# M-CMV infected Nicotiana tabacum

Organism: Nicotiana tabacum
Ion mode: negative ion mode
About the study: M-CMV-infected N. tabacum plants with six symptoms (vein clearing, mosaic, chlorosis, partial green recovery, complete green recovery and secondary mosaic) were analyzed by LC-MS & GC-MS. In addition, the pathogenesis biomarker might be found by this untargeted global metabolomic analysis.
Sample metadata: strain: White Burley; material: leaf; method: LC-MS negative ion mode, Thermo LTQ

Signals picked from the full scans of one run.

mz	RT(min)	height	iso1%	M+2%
698.3	3.25	7.5e3	33	10
731.2	3.27	6.1e3	47	19
381.2	3.27	6.5e3	19	-
521.2	3.31	8.4e3	26	-
449.2	3.45	1.1e4	27	9
454.8	3.47	1.8e4	23	5
411.0	3.47	9.5e3	21	-
519.1	3.49	7.7e3	33	-
92.2	3.50	8.3e3	-	-
299.3	3.55	1.4e4	22	-
299.2	3.61	7.6e3	25	-
146.0	3.62	7.3e3	-	-
431.4	3.66	1.0e4	25	7
821.3	3.66	2.3e4	38	17
92.4	3.75	1.1e4	-	-
516.7	3.77	8.6e3	-	-
517.4	3.78	8.9e3	34	9
517.0	3.78	8.1e3	-	-
835.4	3.83	2.5e4	47	12
369.0	3.86	8.8e3	24	-
92.3	4.01	1.1e4	-	-
242.2	4.08	3.3e4	17	-
92.9	4.16	4.5e4	-	-
158.1	4.16	2.2e6	8	1
317.2	4.16	6.9e3	-	-
327.3	4.17	8.3e5	19	3
157.2	4.17	2.8e5	-	-
655.0	4.17	3.4e4	27	7
349.3	4.17	1.1e4	23	6
677.4	4.17	6.1e3	67	14
156.3	4.18	5.6e4	-	-
155.2	4.18	1.5e4	-	-
92.4	4.18	1.4e4	-	-
321.1	4.23	6.9e3	17	-
92.4	4.25	1.2e4	-	-
329.3	4.29	1.2e4	23	7
329.3	4.40	4.8e5	20	3
659.2	4.40	1.0e4	55	11
351.2	4.40	8.9e3	22	-
658.4	4.40	6.8e3	-	-
803.4	4.43	1.7e4	40	12
92.3	4.43	9.7e3	-	-
329.3	4.46	9.5e4	19	-
353.3	4.46	1.2e4	22	9
532.4	4.47	6.8e3	39	12
311.3	4.54	1.5e4	15	-
92.3	4.58	1.1e4	-	-
341.3	4.61	1.4e4	27	-
83.0	4.61	7.5e3	-	-
309.2	4.68	2.2e4	21	-
715.0	4.74	1.0e4	37	11
293.2	4.77	2.4e5	18	2
377.0	4.77	1.3e4	20	-
586.9	4.77	9.8e3	35	13
343.3	4.78	9.2e3	20	-
305.2	4.78	6.6e3	19	-
309.2	4.79	2.3e4	19	-
447.3	4.84	1.2e4	20	8
311.3	4.85	8.7e3	-	-
483.1	4.89	1.4e4	18	-
197.0	4.89	3.0e4	22	-
309.3	4.89	2.5e4	28	-
311.2	4.89	1.4e4	-	-
309.2	4.93	2.5e4	-	-
435.3	4.94	6.8e3	25	-
277.2	4.95	9.1e3	22	-
291.2	4.95	7.4e3	-	-
190.2	4.99	9.2e5	11	1
226.2	4.99	1.6e4	-	-
189.2	5.00	1.4e5	-	-
188.2	5.00	1.7e4	-	-
291.3	5.00	1.1e4	20	-
106.9	5.00	8.6e3	-	-
323.4	5.00	9.0e3	26	-
699.1	5.00	7.0e3	36	13
171.2	5.01	1.1e4	-	-
309.3	5.03	8.5e3	-	-
92.4	5.04	1.4e4	-	-
292.0	5.04	1.3e4	-	-
428.7	5.04	2.7e4	19	-
337.2	5.04	2.1e4	26	-
384.8	5.04	1.2e4	-	-
250.2	5.04	9.2e3	-	-
311.3	5.05	2.3e4	21	-
365.3	5.05	8.8e3	-	-
277.2	5.06	1.0e4	21	-
483.1	5.08	7.6e3	-	-
447.2	5.09	1.8e4	22	19
365.2	5.11	2.0e4	20	10
228.9	5.11	6.6e3	-	-
321.2	5.12	1.1e4	24	-
194.0	5.13	9.3e3	19	8
293.3	5.13	1.6e5	17	3
291.3	5.13	4.7e4	32	-
315.4	5.14	1.4e4	-	-
313.3	5.14	9.6e3	31	-
277.2	5.15	1.3e4	18	-
607.1	5.16	2.9e4	25	11
92.3	5.16	9.0e3	-	-
315.3	5.18	2.4e4	20	-
381.3	5.19	6.8e3	-	-
321.3	5.20	9.6e4	23	6
263.3	5.20	1.9e4	28	18
635.1	5.20	1.2e4	43	11
295.4	5.21	8.8e4	22	-
456.7	5.21	8.2e4	22	-
293.3	5.21	3.8e4	25	-
412.9	5.21	2.4e4	31	-
579.1	5.21	1.1e4	-	-
193.2	5.21	9.8e3	-	-
412.3	5.21	8.2e3	-	-
775.6	5.21	6.7e3	38	-
691.4	5.21	6.6e3	35	14
633.1	5.22	1.7e4	-	-
319.2	5.23	2.5e4	-	-
649.1	5.23	1.2e4	26	-
621.1	5.24	2.6e5	28	7
593.2	5.24	1.6e4	25	-
222.4	5.24	1.0e4	-	-
106.8	5.25	1.4e4	-	-
699.3	5.25	8.3e3	-	-
632.9	5.25	7.3e3	-	-
199.2	5.26	9.7e4	14	-
315.3	5.26	1.8e4	20	-
323.4	5.27	7.8e3	29	-
295.3	5.27	4.8e4	28	-
385.2	5.27	2.4e4	-	-
339.2	5.28	1.2e4	25	-
277.3	5.29	6.2e4	17	-
593.1	5.29	2.5e4	31	-
579.1	5.29	1.6e4	27	-
249.2	5.29	1.5e4	-	-
307.4	5.29	8.1e3	28	-
663.1	5.30	3.3e4	32	7
912.9	5.30	8.5e3	-	-
265.3	5.30	1.5e5	14	7
297.3	5.30	7.0e4	20	-
901.0	5.30	3.1e4	40	-
299.4	5.30	2.3e4	23	-
359.1	5.30	1.9e4	27	-
106.4	5.30	1.1e4	-	-
933.0	5.30	1.0e4	61	-
398.6	5.30	7.9e3	-	-
358.5	5.30	6.7e3	-	-
326.4	5.30	6.4e3	-	-
900.3	5.30	6.2e3	-	-
635.1	5.31	4.3e5	30	8
321.3	5.31	5.1e4	26	-
355.3	5.31	1.5e4	35	-
399.0	5.31	1.2e4	-	-
551.3	5.31	1.1e4	25	-
291.3	5.31	7.2e3	24	-
352.6	5.31	7.0e3	-	-
213.3	5.33	4.6e6	13	1
815.7	5.33	1.5e5	45	18
913.4	5.33	4.0e4	56	-
92.2	5.34	1.4e4	-	-
299.3	5.35	5.2e4	21	-
355.0	5.35	1.1e4	-	-
677.1	5.36	4.4e4	33	-
593.1	5.36	3.6e4	27	-
311.3	5.37	1.7e5	21	8
372.9	5.37	7.9e4	15	10
309.4	5.37	1.2e4	-	-
988.9	5.37	1.0e4	33	-
642.9	5.37	9.9e3	47	19
756.7	5.37	6.1e3	-	-
235.2	5.37	1.1e4	20	-
577.4	5.37	9.6e3	-	-
372.3	5.37	6.5e3	-	-
421.5	5.39	7.1e3	-	-
481.5	5.39	6.4e3	27	-
254.5	5.40	7.3e5	20	3
431.4	5.40	1.2e4	36	-
353.3	5.40	9.6e3	-	-
861.2	5.40	6.2e3	-	-
253.7	5.40	2.6e5	-	-
252.6	5.40	4.5e4	-	-
505.4	5.40	2.4e4	40	-
635.0	5.41	2.3e4	30	-
653.4	5.41	8.3e3	39	-
227.3	5.42	1.2e5	15	4
655.7	5.42	9.2e3	-	-
277.3	5.42	8.5e4	20	-
325.4	5.43	2.6e5	22	8
386.9	5.43	7.2e4	26	10
793.7	5.43	2.0e4	47	25
656.8	5.43	1.4e4	62	18
670.6	5.43	1.2e4	-	-
663.0	5.43	9.5e3	33	-
409.2	5.43	8.1e3	-	-
770.7	5.43	7.0e3	74	-
669.5	5.44	1.1e4	-	-
409.0	5.44	8.9e3	-	-
293.2	5.45	2.1e4	16	-
321.3	5.45	1.4e4	-	-
244.3	5.45	1.1e4	-	-
957.4	5.45	6.9e3	51	-
301.3	5.46	4.5e4	20	-
179.0	5.46	3.9e4	-	-
